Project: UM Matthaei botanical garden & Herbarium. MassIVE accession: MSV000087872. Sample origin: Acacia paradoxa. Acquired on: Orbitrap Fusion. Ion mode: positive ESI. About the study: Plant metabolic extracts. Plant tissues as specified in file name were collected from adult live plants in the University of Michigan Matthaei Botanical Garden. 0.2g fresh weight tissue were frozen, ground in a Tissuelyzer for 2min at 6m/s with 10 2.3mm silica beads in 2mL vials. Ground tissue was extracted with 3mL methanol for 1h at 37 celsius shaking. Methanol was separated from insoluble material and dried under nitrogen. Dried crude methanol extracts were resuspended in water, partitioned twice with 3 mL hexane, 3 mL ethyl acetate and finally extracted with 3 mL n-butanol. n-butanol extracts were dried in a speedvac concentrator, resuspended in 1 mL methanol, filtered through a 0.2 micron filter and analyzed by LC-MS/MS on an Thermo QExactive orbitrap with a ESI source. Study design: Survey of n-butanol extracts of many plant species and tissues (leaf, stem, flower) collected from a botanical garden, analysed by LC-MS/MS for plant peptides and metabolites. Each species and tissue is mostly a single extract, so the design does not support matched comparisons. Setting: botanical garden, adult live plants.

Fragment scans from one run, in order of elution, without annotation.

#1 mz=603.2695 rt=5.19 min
mz,intensity
77.034,2
82.909,2
93.070,4
107.086,2
111.044,4
121.101,6
139.040,3
147.079,2
227.060,2
245.070,17
263.080,15
415.164,100

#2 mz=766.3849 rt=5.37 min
mz,intensity
109.101,4
121.101,3
135.117,2
139.112,2
149.132,2
191.105,1
255.210,2
273.220,7
283.189,2
291.231,7
301.216,11
319.225,4
337.237,2
347.218,1
347.256,5
365.268,31
375.253,7
393.263,100
411.274,5
523.287,1
541.298,2
569.297,2

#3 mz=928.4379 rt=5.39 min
mz,intensity
85.029,8
109.101,3
126.055,3
128.030,3
145.049,4
163.060,3
241.892,3
273.219,7
283.191,5
291.231,5
301.216,10
319.223,4
347.260,3
365.268,56
375.254,6
393.263,100
411.275,30
541.301,8
559.623,3
569.295,3
635.349,3
746.118,4

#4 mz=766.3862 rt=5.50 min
mz,intensity
95.086,2
109.102,6
121.101,4
135.117,2
139.112,3
149.132,3
231.158,2
255.210,3
273.221,10
283.187,5
291.232,9
301.216,16
319.226,5
337.237,4
347.258,4
365.268,62
375.253,10
393.263,100
411.274,14
459.224,2
523.291,2
541.301,5

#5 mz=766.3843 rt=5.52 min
mz,intensity
95.086,1
109.102,5
121.101,4
135.117,2
139.112,3
149.132,2
177.127,1
255.210,2
273.221,11
283.187,4
291.232,9
301.216,15
319.227,5
337.236,4
347.257,3
365.268,59
375.253,10
393.263,100
411.274,17
459.222,2
541.300,5
569.295,1

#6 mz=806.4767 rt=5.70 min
mz,intensity
73.029,3
84.045,4
93.070,4
111.044,4
119.086,5
121.101,9
126.055,33
129.055,4
138.055,11
149.096,5
167.107,4
168.066,12
186.076,11
191.180,3
204.087,100
222.098,14
277.142,4
295.154,18
313.164,8
336.129,32
435.327,4
459.223,6

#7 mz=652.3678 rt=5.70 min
mz,intensity
69.926,3
87.953,2
109.029,4
127.039,5
128.071,79
174.965,2
186.076,3
187.060,8
188.091,32
205.071,6
272.302,3
286.131,3
296.112,6
314.123,26
332.134,100
332.174,6
338.128,3
350.143,3
490.401,7
652.376,77

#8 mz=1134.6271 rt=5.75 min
mz,intensity
165.091,2
168.065,7
186.076,8
191.179,2
204.087,100
205.089,2
222.097,12
245.153,2
293.136,1
295.155,2
297.132,2
311.149,4
312.151,2
336.129,13
336.167,2
350.144,11
391.338,2
435.324,6
453.337,7
482.185,9
697.279,2
746.194,3

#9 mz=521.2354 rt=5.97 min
mz,intensity
86.097,1
104.107,2
105.110,1
137.022,1
177.053,1
184.073,49
185.077,10
205.083,9
207.099,2
223.094,2
301.059,1
321.130,9
337.094,1
337.126,5
339.142,14
459.235,4
503.334,1
521.235,100

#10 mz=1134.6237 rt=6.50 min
mz,intensity
165.090,2
168.065,7
186.076,9
191.180,1
204.087,100
205.090,1
222.097,12
225.076,2
295.154,6
311.149,3
313.163,3
336.129,6
350.144,17
391.336,2
435.326,6
441.212,1
453.338,5
482.186,14
670.406,1
746.158,2
854.534,1
1034.688,1

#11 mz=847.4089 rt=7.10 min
mz,intensity
101.850,5
184.073,6
221.955,4
307.767,5
351.143,7
501.247,7
519.256,10
679.293,12
681.311,11
685.355,13
693.138,5
706.935,5
726.626,5
847.407,100

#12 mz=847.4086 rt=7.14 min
mz,intensity
126.857,4
184.073,6
195.776,3
205.083,6
335.145,5
351.140,11
353.157,5
427.448,4
489.656,4
519.257,16
533.982,4
560.866,4
647.300,9
663.294,5
665.315,6
679.304,5
847.409,100

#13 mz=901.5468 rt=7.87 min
mz,intensity
517.226,2
529.226,2
545.218,7
547.234,11
562.215,2
563.229,43
573.213,4
579.265,2
589.245,1
591.221,9
595.255,3
605.239,26
606.246,2
607.253,10
609.268,1
622.242,17
623.249,100
823.508,1
841.510,2
873.551,4
883.532,6
901.537,57

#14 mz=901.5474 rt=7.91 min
mz,intensity
519.241,1
529.221,3
545.217,7
547.234,9
562.217,2
563.229,40
573.214,4
579.263,1
589.243,1
591.223,9
593.277,1
595.252,2
605.239,27
606.247,2
607.255,10
609.260,1
622.242,16
623.250,100
841.522,2
873.550,3
883.532,8
901.540,61

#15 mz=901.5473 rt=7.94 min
mz,intensity
517.223,1
529.223,3
545.218,7
547.233,10
555.203,1
562.219,2
563.228,41
573.213,5
579.260,2
591.223,9
595.254,2
605.239,26
607.255,10
609.262,1
622.241,16
623.249,100
823.512,1
841.527,2
855.533,1
873.550,4
883.535,8
901.539,61

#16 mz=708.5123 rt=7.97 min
mz,intensity
57.071,3
81.070,4
83.086,3
93.070,3
95.086,6
107.086,4
109.101,4
121.102,4
123.081,2
133.102,3
135.117,3
137.133,2
147.117,3
149.132,3
161.132,2
173.131,2
184.073,4
439.202,11
495.266,83
551.328,100
607.391,81
663.453,60

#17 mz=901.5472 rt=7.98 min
mz,intensity
517.224,1
529.223,3
545.219,7
547.235,10
562.222,2
563.229,39
573.212,5
579.258,1
591.221,9
595.257,2
605.239,26
606.244,2
607.255,11
609.258,1
621.236,1
622.241,16
623.249,100
841.532,2
869.512,1
873.553,4
883.538,8
901.541,65

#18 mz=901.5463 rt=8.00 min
mz,intensity
517.227,1
529.224,3
545.219,8
547.234,11
562.220,2
563.228,39
573.213,4
579.261,2
589.244,1
591.221,9
595.256,3
605.239,28
606.245,2
607.255,12
609.266,1
622.242,17
623.249,100
841.529,2
851.505,1
873.549,5
883.533,8
901.539,63

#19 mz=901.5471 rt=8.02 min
mz,intensity
529.224,3
545.218,8
547.233,10
562.218,3
563.228,41
573.214,6
579.263,2
591.222,9
593.276,2
595.252,2
605.239,29
606.247,2
607.255,12
609.264,1
622.241,17
623.249,100
625.262,2
841.522,2
869.518,2
873.550,4
883.532,8
901.540,70

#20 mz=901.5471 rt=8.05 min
mz,intensity
517.225,1
529.221,3
545.218,8
547.234,11
555.201,1
562.220,2
563.228,38
573.214,5
579.259,3
591.221,8
595.255,3
605.239,26
606.245,2
607.255,11
621.235,2
622.241,18
623.250,100
823.510,1
841.523,2
873.551,4
883.536,9
901.540,66

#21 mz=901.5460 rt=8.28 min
mz,intensity
529.222,3
545.218,6
547.234,12
562.218,3
563.228,39
573.212,6
579.259,2
591.221,9
595.263,3
605.239,23
607.255,15
621.237,2
622.241,18
623.249,100
625.263,2
823.513,3
841.524,2
851.509,2
855.549,2
873.550,4
883.533,11
901.536,76

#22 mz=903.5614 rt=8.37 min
mz,intensity
69.070,3
81.070,2
503.241,7
521.249,4
537.249,31
538.257,21
547.234,9
564.222,5
565.245,26
575.221,2
581.277,7
591.259,7
593.238,6
597.271,11
606.246,7
607.253,32
609.259,5
623.240,3
624.254,13
625.265,100
885.549,12
903.553,59
